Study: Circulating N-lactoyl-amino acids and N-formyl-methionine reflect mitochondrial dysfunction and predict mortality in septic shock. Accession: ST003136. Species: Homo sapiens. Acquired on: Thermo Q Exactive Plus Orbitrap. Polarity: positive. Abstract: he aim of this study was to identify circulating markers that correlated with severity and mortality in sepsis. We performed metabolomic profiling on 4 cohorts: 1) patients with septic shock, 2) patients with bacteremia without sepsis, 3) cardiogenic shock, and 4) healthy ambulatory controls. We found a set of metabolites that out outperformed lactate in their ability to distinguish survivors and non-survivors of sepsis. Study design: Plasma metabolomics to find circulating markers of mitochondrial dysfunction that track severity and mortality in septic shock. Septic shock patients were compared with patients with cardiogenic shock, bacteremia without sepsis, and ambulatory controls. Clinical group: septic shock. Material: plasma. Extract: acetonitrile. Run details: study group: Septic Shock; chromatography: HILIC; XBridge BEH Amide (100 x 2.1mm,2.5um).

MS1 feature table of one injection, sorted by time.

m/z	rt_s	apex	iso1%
327.111	262	9.0e4	-
279.157	262	7.3e4	-
288.181	262	6.3e4	-
177.025	262	6.1e4	-
158.129	262	6.0e4	-
268.090	263	1.2e6	8
209.102	263	6.5e5	-
632.400	263	4.5e5	36
304.161	263	4.2e5	-
637.356	263	3.9e5	40
182.079	263	3.4e5	-
231.084	263	3.3e5	-
615.374	263	3.2e5	45
284.064	263	3.1e5	-
403.321	263	2.5e5	-
385.310	263	2.0e5	-
152.070	263	2.0e5	-
243.134	263	1.9e5	-
659.337	263	1.4e5	-
597.363	263	1.3e5	-
413.017	263	1.3e5	-
223.169	263	1.1e5	-
482.311	263	8.3e4	-
247.106	263	7.2e4	-
682.379	263	4.8e4	-
746.468	265	2.4e5	43
165.014	265	2.3e5	-
277.096	265	2.1e5	-
293.136	265	2.1e5	-
292.174	265	1.8e5	-
279.134	265	8.0e4	-
772.447	265	7.5e4	-
240.084	265	5.9e4	-
543.280	265	5.9e4	-
195.024	265	5.4e4	-
133.099	266	4.9e5	-
348.238	266	3.7e5	-
759.287	266	3.2e5	46
769.366	266	2.6e5	37
291.191	266	1.8e5	-
264.160	266	1.8e5	-
243.074	266	1.7e5	-
274.165	266	1.7e5	-
228.994	266	1.6e5	-
181.053	266	1.5e5	-
463.283	266	1.0e5	-
132.934	266	9.3e4	-
249.110	266	9.2e4	-
131.278	266	9.0e4	-
480.187	266	8.9e4	-
90.091	266	7.2e4	-
164.070	266	6.1e4	-
219.135	266	6.0e4	-
312.155	266	4.8e4	-
382.071	266	4.6e4	-
122.081	267	1.0e6	-
176.066	267	1.0e6	-
237.019	267	8.4e5	-
88.076	267	5.3e5	-
80.050	267	4.9e5	-
330.158	267	4.2e5	-
159.149	267	3.8e5	-
275.124	267	3.8e5	-
604.333	267	3.2e5	30
156.065	267	3.1e5	-
297.106	267	2.8e5	-
87.094	267	2.7e5	-
337.176	267	2.4e5	-
158.081	267	2.4e5	-
475.247	267	2.0e5	-
176.092	267	1.6e5	-
174.076	267	1.5e5	-
220.108	267	1.5e5	-
281.182	267	1.5e5	33
288.101	267	1.4e5	-
197.078	267	1.3e5	-
329.142	267	1.2e5	-
313.080	267	1.2e5	-
127.050	267	1.1e5	-
319.165	267	1.0e5	-
234.024	267	9.9e4	-
442.135	267	9.8e4	-
115.075	267	9.0e4	-
188.128	267	8.9e4	-
182.082	267	8.5e4	-
82.065	267	8.0e4	-
171.113	267	7.6e4	-
218.093	267	7.0e4	-
291.120	267	5.9e4	-
495.237	267	5.2e4	-
583.340	267	4.6e4	-
234.087	267	4.5e4	-
172.097	268	1.2e6	-
370.085	268	6.0e5	-
129.102	268	5.2e5	-
102.091	268	5.1e5	-
186.112	268	4.8e5	-
392.067	268	4.3e5	14
138.055	268	3.4e5	-
492.143	268	3.1e5	25
353.192	268	2.7e5	-
72.081	268	2.2e5	-
126.055	268	1.8e5	-
324.080	268	1.7e5	-
228.178	268	1.5e5	-
194.079	268	1.4e5	-
157.072	268	1.3e5	-
196.058	268	1.1e5	-
203.081	268	7.8e4	-
96.044	268	6.3e4	-
192.040	268	5.6e4	-
117.102	268	5.5e4	-
204.087	269	1.2e6	8
222.097	269	5.8e5	-
186.076	269	4.4e5	-
206.040	269	4.2e5	-
192.123	269	4.2e5	-
139.050	269	1.7e5	-
199.059	269	1.2e5	-
73.076	269	7.7e4	-
470.095	269	5.0e4	-
162.076	271	4.8e5	-
184.058	271	4.4e5	-
132.065	271	3.7e5	-
277.176	271	3.6e5	-
128.954	271	2.8e5	-
230.139	271	2.7e5	-
144.066	271	2.2e5	-
465.169	271	2.1e5	-
592.368	271	1.5e5	-
189.073	271	1.5e5	-
538.149	271	1.3e5	-
415.114	271	1.3e5	-
198.087	271	1.2e5	-
284.020	271	1.1e5	-
279.031	271	1.0e5	-
98.071	271	9.0e4	-
120.102	271	8.4e4	-
99.067	271	7.4e4	-
277.085	271	6.4e4	-
247.079	271	5.7e4	-
262.038	272	7.1e5	-
128.071	272	5.1e5	-
184.037	272	3.8e5	-
306.002	272	2.8e5	-
187.058	272	2.0e5	-
215.064	272	1.6e5	-
90.055	272	1.4e5	-
507.310	272	1.2e5	-
398.253	272	9.9e4	-
159.065	272	7.0e4	-
127.087	272	5.7e4	-
141.041	272	4.7e4	-
289.071	272	4.6e4	-
261.217	273	9.3e5	-
194.022	273	9.2e5	-
102.055	273	7.5e5	-
154.047	273	6.7e5	-
162.014	273	6.0e5	-
137.071	273	4.7e5	-
243.183	273	3.9e5	-
85.028	273	3.5e5	-
148.043	273	3.4e5	-
627.168	273	3.4e5	30
151.058	273	2.7e5	-
937.334	273	2.2e5	66
359.124	273	2.2e5	-
461.268	273	1.9e5	-
102.037	273	1.7e5	-
430.161	273	1.7e5	-
217.118	273	1.7e5	-
243.139	273	1.6e5	-
151.055	273	1.4e5	-
295.132	273	1.4e5	-
433.071	273	1.3e5	-
240.120	273	1.3e5	-
180.100	273	9.3e4	-
283.140	273	8.6e4	-
128.107	273	8.5e4	-
72.044	273	8.2e4	-
220.151	273	8.2e4	-
386.124	273	7.7e4	-
649.149	273	7.6e4	-
111.055	273	7.4e4	-
222.155	273	6.9e4	-
592.332	273	6.6e4	-
147.118	273	6.0e4	-
457.161	273	6.0e4	-
263.055	273	5.5e4	-
105.104	274	6.9e5	-
200.128	274	5.2e5	-
163.053	274	3.1e5	-
87.026	274	2.6e5	-
302.196	274	2.5e5	-
935.319	274	2.4e5	60
148.114	274	2.1e5	-
178.090	274	2.1e5	-
103.530	274	1.1e5	-
134.031	274	9.8e4	-
418.025	275	1.2e6	13
519.088	275	1.1e6	19
390.009	275	6.8e5	-
440.006	275	4.5e5	18
561.072	275	4.0e5	-
433.999	275	3.5e5	-
104.143	275	2.8e5	-
195.113	275	1.8e5	-
563.070	275	1.5e5	-
280.174	275	1.4e5	-
392.005	275	1.2e5	-
392.287	275	5.7e4	-
898.150	277	5.8e5	-
125.004	277	3.6e5	-
126.012	277	3.0e5	-
104.072	277	2.2e5	-
324.058	277	2.1e5	-
167.027	277	1.8e5	-
184.528	277	1.7e5	-
156.022	277	1.5e5	-
511.102	277	1.1e5	-
598.211	278	1.1e6	-
396.043	278	9.5e5	12
743.177	278	8.0e5	60
491.114	278	5.8e5	-
983.239	278	4.4e5	-
961.257	278	3.7e5	-
732.185	278	3.1e5	60
338.236	278	3.0e5	-
505.294	278	2.8e5	-
258.024	278	2.7e5	-
335.217	278	2.4e5	-
227.006	278	2.2e5	-
773.154	278	2.1e5	-
246.134	278	2.0e5	-
532.093	278	1.8e5	46
368.048	278	1.4e5	-
183.034	278	1.3e5	-
772.155	278	1.3e5	-
920.132	278	1.1e5	-
352.053	278	1.0e5	-
222.184	278	8.7e4	-
463.806	278	8.4e4	-
485.123	278	7.9e4	-
261.181	279	5.5e5	-
503.615	279	4.4e5	23
236.162	279	3.9e5	-
260.149	279	2.6e5	-
328.139	279	2.0e5	-
264.159	279	1.9e5	-
258.144	279	1.7e5	-
525.096	279	1.2e5	-
247.202	279	1.1e5	-
317.207	280	3.4e5	-
562.321	280	1.3e5	-
767.349	280	1.1e5	-
585.118	280	8.5e4	-
104.036	280	5.8e4	-
118.080	281	1.1e6	-
118.129	281	7.0e5	-
118.100	281	6.1e5	-
201.984	281	2.4e5	-
189.069	281	1.8e5	-
118.789	281	1.5e5	-
391.284	281	1.5e5	-
334.159	281	1.2e5	-
611.707	281	1.0e5	-
464.283	281	8.3e4	-
562.075	281	7.4e4	-
214.089	281	5.4e4	-
119.084	283	1.1e6	10
698.318	283	3.8e5	-
118.128	283	3.2e5	-
720.300	283	2.6e5	-
129.102	283	1.7e5	-
350.121	283	1.5e5	-
132.044	283	1.5e5	-
578.317	283	1.0e5	-
742.283	283	8.3e4	-
576.301	283	7.1e4	-
708.135	284	4.9e5	30
202.155	284	3.7e5	-
605.624	284	2.6e5	41
145.099	284	1.3e5	-
913.155	284	1.3e5	-
196.985	284	7.6e4	-
95.049	285	6.1e5	-
145.134	285	5.4e5	-
177.134	285	5.1e5	-
258.109	285	3.4e5	-
126.066	285	2.5e5	-
686.153	285	9.8e4	-
623.045	285	8.9e4	-
260.053	285	8.8e4	-
673.095	285	5.5e4	-
226.045	286	5.5e5	12
412.233	286	3.4e5	27
201.160	286	2.1e5	-
128.107	286	1.8e5	-
251.197	286	1.5e5	-
206.028	286	1.4e5	-
306.030	286	1.0e5	-
109.065	286	9.9e4	-
299.067	286	9.7e4	-
103.530	286	9.0e4	-
94.065	286	8.9e4	-
104.689	286	8.5e4	-
176.111	286	6.9e4	-
245.083	286	5.6e4	-
636.087	286	5.3e4	-
815.084	286	5.1e4	-
204.063	287	1.2e6	-
134.118	287	1.2e6	8
95.049	287	1.1e6	-
228.010	287	6.6e5	6
286.128	287	5.6e5	15
121.065	287	4.5e5	-
118.065	287	4.5e5	-
427.024	287	4.5e5	16
433.032	287	4.3e5	-
307.026	287	4.0e5	-
183.079	287	3.8e5	-
799.110	287	3.7e5	25
224.113	287	2.9e5	-
438.235	287	2.8e5	-
168.063	287	2.7e5	-
137.060	287	2.5e5	-
107.049	287	2.0e5	-
503.279	287	1.8e5	-
103.054	287	1.8e5	-
363.155	287	1.6e5	-
220.037	287	1.3e5	-
370.051	287	1.2e5	-
495.075	287	1.1e5	-
449.006	287	1.1e5	-
194.103	287	9.9e4	-
323.000	287	9.2e4	-
616.070	287	9.1e4	-
356.141	287	9.1e4	-
168.044	287	8.8e4	-
638.052	287	8.3e4	-
185.005	287	8.0e4	-
326.087	287	6.6e4	-
100.039	287	5.4e4	-
385.004	287	5.0e4	-
146.060	287	4.9e4	-
391.102	289	1.2e6	11
241.079	289	7.0e5	6
246.095	289	6.0e5	-
348.069	289	5.0e5	-
435.252	289	4.4e5	32
349.073	289	2.6e5	-
243.984	289	2.1e5	-
219.098	289	1.9e5	-
159.113	289	1.7e5	-
221.076	289	1.3e5	-
843.073	289	1.2e5	-
175.004	289	1.0e5	-
406.079	289	9.9e4	-
263.089	289	7.5e4	-
199.181	289	6.9e4	-
164.071	289	6.8e4	-
560.306	289	6.6e4	-
281.030	289	6.5e4	-
386.124	289	5.1e4	-
180.749	289	4.7e4	-
565.262	289	4.6e4	-
174.087	290	7.6e5	-
319.107	290	5.1e5	17
407.076	290	3.6e5	-
390.105	290	3.5e5	-
245.948	290	2.8e5	-
196.108	290	2.0e5	-
408.073	290	2.0e5	-
144.009	290	1.5e5	-
90.091	290	1.4e5	-
223.966	290	1.4e5	-
276.181	290	1.3e5	-
160.037	290	1.0e5	-
189.019	290	9.2e4	-
268.090	290	9.1e4	-
257.053	290	6.9e4	-
196.023	291	1.0e6	-
169.058	291	8.9e5	-
103.087	291	7.8e5	-
129.066	291	6.6e5	-
244.079	291	6.3e5	-
136.043	291	5.5e5	-
350.085	291	4.5e5	-
201.984	291	4.4e5	-
147.076	291	4.4e5	-
118.079	291	2.9e5	-
141.066	291	2.7e5	-
307.096	291	2.5e5	-
187.108	291	2.4e5	-
175.071	291	2.3e5	-
366.058	291	2.0e5	-
319.063	291	1.8e5	-
205.057	291	1.7e5	-
213.085	291	1.6e5	-
337.109	291	1.5e5	-
